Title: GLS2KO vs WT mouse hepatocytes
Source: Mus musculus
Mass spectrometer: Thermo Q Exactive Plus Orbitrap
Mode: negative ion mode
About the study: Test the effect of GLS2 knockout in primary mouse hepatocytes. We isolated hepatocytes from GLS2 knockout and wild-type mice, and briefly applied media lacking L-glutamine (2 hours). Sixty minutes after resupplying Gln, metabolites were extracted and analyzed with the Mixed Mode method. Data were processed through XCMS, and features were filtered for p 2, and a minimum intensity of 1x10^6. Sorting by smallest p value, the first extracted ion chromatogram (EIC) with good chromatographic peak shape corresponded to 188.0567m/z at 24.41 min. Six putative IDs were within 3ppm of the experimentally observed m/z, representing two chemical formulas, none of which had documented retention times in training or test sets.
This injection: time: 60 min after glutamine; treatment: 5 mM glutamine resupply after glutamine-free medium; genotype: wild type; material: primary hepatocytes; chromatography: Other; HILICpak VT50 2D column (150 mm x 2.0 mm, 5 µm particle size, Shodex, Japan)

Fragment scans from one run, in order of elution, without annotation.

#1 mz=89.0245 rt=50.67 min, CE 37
peak_list <- data.frame(productMz = c(54.2617, 55.9879, 69.4413, 78.2767, 78.3674, 79.0382, 89.0245),
  rel = c(3720, 4057, 3894, 3684, 4201, 3781, 9999))

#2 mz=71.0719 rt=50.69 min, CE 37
peak_list <- data.frame(productMz = c(53.1591, 64.5360),
  rel = c(9562, 9999))

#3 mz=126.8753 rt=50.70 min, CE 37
peak_list <- data.frame(productMz = c(126.9052),
  rel = c(9999))

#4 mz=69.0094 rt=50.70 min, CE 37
peak_list <- data.frame(productMz = c(68.9957, 69.0095),
  rel = c(3740, 9999))

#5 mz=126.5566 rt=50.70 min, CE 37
peak_list <- data.frame(productMz = c(126.9051, 127.0512),
  rel = c(9999, 89))

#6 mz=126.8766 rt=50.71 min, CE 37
peak_list <- data.frame(productMz = c(126.9051),
  rel = c(9999))

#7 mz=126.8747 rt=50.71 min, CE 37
peak_list <- data.frame(productMz = c(126.9050, 127.0474),
  rel = c(9999, 51))

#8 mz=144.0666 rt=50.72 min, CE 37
peak_list <- data.frame(productMz = c(60.4045, 70.0371, 96.3547, 101.9737, 116.7232),
  rel = c(8974, 8378, 8559, 9999, 7846))

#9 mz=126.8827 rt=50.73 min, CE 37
peak_list <- data.frame(productMz = c(126.9051),
  rel = c(9999))

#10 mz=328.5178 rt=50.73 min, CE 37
peak_list <- data.frame(productMz = c(126.9051),
  rel = c(9999))

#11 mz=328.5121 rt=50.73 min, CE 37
peak_list <- data.frame(productMz = c(126.9052),
  rel = c(9999))

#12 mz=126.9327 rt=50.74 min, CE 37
peak_list <- data.frame(productMz = c(126.9051),
  rel = c(9999))

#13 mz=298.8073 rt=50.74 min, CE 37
peak_list <- data.frame(productMz = c(126.9052, 187.2372, 212.1336),
  rel = c(9999, 1067, 918))

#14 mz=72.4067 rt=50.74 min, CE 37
peak_list <- data.frame(productMz = c(52.7624, 53.7909, 53.9571, 55.5806, 56.6672, 56.7603, 57.6010, 59.1488, 59.2608, 59.3626, 61.1115, 67.3544, 69.5347, 69.7873),
  rel = c(8075, 8363, 7968, 8061, 9999, 9618, 8295, 8676, 8769, 9872, 9032, 7817, 7895, 8070))

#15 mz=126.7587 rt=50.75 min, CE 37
peak_list <- data.frame(productMz = c(126.9051),
  rel = c(9999))

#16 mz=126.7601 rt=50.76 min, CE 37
peak_list <- data.frame(productMz = c(126.9052, 127.0513),
  rel = c(9999, 79))

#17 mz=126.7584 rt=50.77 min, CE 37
peak_list <- data.frame(productMz = c(126.9053, 127.0473),
  rel = c(9999, 56))

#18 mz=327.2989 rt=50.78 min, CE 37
peak_list <- data.frame(productMz = c(126.9051),
  rel = c(9999))

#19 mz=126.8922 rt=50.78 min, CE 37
peak_list <- data.frame(productMz = c(126.9051, 127.0495),
  rel = c(9999, 80))

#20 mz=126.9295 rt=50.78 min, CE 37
peak_list <- data.frame(productMz = c(126.9051, 127.0512),
  rel = c(9999, 88))

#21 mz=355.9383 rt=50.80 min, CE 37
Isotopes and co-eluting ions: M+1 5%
peak_list <- data.frame(productMz = c(126.9052),
  rel = c(9999))

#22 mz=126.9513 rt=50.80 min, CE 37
peak_list <- data.frame(productMz = c(126.9051),
  rel = c(9999))

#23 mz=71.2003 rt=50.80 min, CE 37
peak_list <- data.frame(productMz = c(52.2194, 62.3880),
  rel = c(9999, 8949))

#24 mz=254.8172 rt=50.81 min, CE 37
peak_list <- data.frame(productMz = c(126.9053, 254.8178),
  rel = c(9999, 1200))

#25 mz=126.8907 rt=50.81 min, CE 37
peak_list <- data.frame(productMz = c(126.9052, 127.0487),
  rel = c(9999, 67))

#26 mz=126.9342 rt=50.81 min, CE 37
peak_list <- data.frame(productMz = c(126.9052, 127.0515),
  rel = c(9999, 98))

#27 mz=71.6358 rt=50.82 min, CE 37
peak_list <- data.frame(productMz = c(52.7474),
  rel = c(9999))

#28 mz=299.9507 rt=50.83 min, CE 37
peak_list <- data.frame(productMz = c(126.9051, 254.8178),
  rel = c(9999, 462))

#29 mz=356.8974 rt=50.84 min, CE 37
peak_list <- data.frame(productMz = c(126.9051),
  rel = c(9999))

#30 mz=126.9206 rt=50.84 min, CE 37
peak_list <- data.frame(productMz = c(126.9050, 127.0482),
  rel = c(9999, 62))

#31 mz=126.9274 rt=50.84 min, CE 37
peak_list <- data.frame(productMz = c(126.9052, 127.0492),
  rel = c(9999, 87))

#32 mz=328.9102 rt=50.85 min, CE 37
peak_list <- data.frame(productMz = c(126.9052),
  rel = c(9999))

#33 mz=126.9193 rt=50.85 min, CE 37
peak_list <- data.frame(productMz = c(126.9052),
  rel = c(9999))

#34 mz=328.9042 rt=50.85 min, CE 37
peak_list <- data.frame(productMz = c(126.9050),
  rel = c(9999))

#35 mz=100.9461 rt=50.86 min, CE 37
peak_list <- data.frame(productMz = c(84.9512, 100.9462),
  rel = c(387, 9999))

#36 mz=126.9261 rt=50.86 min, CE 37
peak_list <- data.frame(productMz = c(126.9051, 127.0489),
  rel = c(9999, 62))

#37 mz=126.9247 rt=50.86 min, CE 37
peak_list <- data.frame(productMz = c(126.9051, 127.0494),
  rel = c(9999, 89))

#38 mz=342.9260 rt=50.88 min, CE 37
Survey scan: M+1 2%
peak_list <- data.frame(productMz = c(70.4607, 126.9051),
  rel = c(339, 9999))

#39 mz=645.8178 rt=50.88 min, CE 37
peak_list <- data.frame(productMz = c(126.9051, 254.8180, 299.8755),
  rel = c(9999, 834, 2004))

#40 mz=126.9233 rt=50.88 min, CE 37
peak_list <- data.frame(productMz = c(126.9051),
  rel = c(9999))

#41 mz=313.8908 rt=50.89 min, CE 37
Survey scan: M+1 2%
peak_list <- data.frame(productMz = c(126.9049),
  rel = c(9999))

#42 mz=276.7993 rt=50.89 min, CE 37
peak_list <- data.frame(productMz = c(126.9052, 276.7996),
  rel = c(9999, 9906))

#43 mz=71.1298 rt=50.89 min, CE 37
peak_list <- data.frame(productMz = c(69.1626),
  rel = c(9999))

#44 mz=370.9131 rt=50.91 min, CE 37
peak_list <- data.frame(productMz = c(126.9052),
  rel = c(9999))

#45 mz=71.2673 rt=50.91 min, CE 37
peak_list <- data.frame(productMz = c(57.3310),
  rel = c(9999))

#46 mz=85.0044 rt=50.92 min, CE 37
peak_list <- data.frame(productMz = c(55.3008, 57.3971, 64.5420, 68.9125, 70.7207, 85.0046),
  rel = c(888, 899, 959, 826, 8568, 9999))

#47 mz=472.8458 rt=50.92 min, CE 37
peak_list <- data.frame(productMz = c(72.6133, 86.5118, 126.9053, 128.2152, 132.9114, 137.4454, 172.6071, 263.4803, 299.8752, 326.6339),
  rel = c(626, 521, 9999, 488, 495, 452, 467, 543, 1012, 519))

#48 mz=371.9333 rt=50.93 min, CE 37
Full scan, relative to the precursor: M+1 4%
peak_list <- data.frame(productMz = c(126.9052),
  rel = c(9999))

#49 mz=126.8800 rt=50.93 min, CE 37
peak_list <- data.frame(productMz = c(126.9051, 127.0486),
  rel = c(9999, 91))

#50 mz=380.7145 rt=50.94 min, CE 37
peak_list <- data.frame(productMz = c(126.9052, 380.7150),
  rel = c(9999, 1262))

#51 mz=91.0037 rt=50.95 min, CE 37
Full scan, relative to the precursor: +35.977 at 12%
peak_list <- data.frame(productMz = c(50.3631, 52.6952, 58.0106, 73.3997),
  rel = c(9999, 6879, 7577, 6630))

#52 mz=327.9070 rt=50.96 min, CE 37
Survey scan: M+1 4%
peak_list <- data.frame(productMz = c(126.9049),
  rel = c(9999))

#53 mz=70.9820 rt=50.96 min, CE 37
peak_list <- data.frame(productMz = c(51.3442, 56.4551, 64.2872, 65.0422),
  rel = c(9569, 9984, 8920, 9999))

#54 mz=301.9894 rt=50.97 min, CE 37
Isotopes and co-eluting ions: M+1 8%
peak_list <- data.frame(productMz = c(100.9462, 102.0561, 126.9051),
  rel = c(637, 437, 9999))

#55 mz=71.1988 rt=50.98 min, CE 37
peak_list <- data.frame(productMz = c(52.5321),
  rel = c(9999))

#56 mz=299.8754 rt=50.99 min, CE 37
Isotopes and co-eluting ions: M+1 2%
peak_list <- data.frame(productMz = c(98.9492, 126.9052, 254.8175),
  rel = c(914, 9999, 497))

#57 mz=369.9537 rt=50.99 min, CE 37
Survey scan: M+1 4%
peak_list <- data.frame(productMz = c(126.9052),
  rel = c(9999))

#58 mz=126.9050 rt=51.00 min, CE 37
peak_list <- data.frame(productMz = c(126.9051),
  rel = c(9999))

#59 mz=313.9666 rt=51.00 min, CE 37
peak_list <- data.frame(productMz = c(98.9492, 126.9052),
  rel = c(1044, 9999))

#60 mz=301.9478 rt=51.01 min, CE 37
peak_list <- data.frame(productMz = c(100.9462, 102.0562, 126.9052),
  rel = c(971, 347, 9999))
